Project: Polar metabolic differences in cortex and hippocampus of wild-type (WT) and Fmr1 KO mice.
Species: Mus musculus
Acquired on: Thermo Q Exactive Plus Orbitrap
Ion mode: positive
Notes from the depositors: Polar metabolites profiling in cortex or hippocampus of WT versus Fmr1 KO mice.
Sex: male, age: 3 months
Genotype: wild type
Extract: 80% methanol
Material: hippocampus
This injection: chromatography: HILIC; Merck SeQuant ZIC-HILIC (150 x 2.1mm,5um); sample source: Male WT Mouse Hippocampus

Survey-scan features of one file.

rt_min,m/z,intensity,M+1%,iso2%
8.68,91.030,2.1e5,-,-
8.68,231.065,1.7e5,-,-
8.70,384.114,7.1e5,25,-
8.70,162.022,5.8e5,-,-
8.70,104.065,3.2e5,-,-
8.70,398.089,3.2e5,-,-
8.70,163.133,2.4e5,-,-
8.70,184.028,1.7e5,-,-
8.70,112.076,1.6e5,-,-
8.73,298.096,5.7e5,-,-
8.73,210.087,3.8e5,-,-
8.73,266.123,2.9e5,-,-
8.73,77.022,2.3e5,-,-
8.73,116.017,2.3e5,-,-
8.75,250.093,7.6e5,-,-
8.75,87.041,5.9e5,-,-
8.75,315.142,5.9e5,-,-
8.75,443.134,4.5e5,-,-
8.75,615.173,3.0e5,-,-
8.75,70.037,2.8e5,-,-
8.77,148.053,9.2e5,-,-
8.77,79.042,7.3e5,-,-
8.77,308.109,7.1e5,-,-
8.77,87.047,5.8e5,-,-
8.77,148.081,4.3e5,-,-
8.77,130.086,4.0e5,-,-
8.77,291.064,3.8e5,-,-
8.77,523.146,3.2e5,-,-
8.80,746.549,3.8e5,-,-
8.80,128.071,2.9e5,-,-
8.80,245.059,2.8e5,-,-
8.80,104.036,2.1e5,-,-
8.80,162.112,1.8e5,-,-
8.82,491.156,6.5e5,-,-
8.82,184.050,5.4e5,-,-
8.82,104.083,2.8e5,-,-
8.82,309.129,2.4e5,-,-
8.84,184.059,7.1e5,-,-
8.84,184.055,5.2e5,-,-
8.84,149.066,3.3e5,-,-
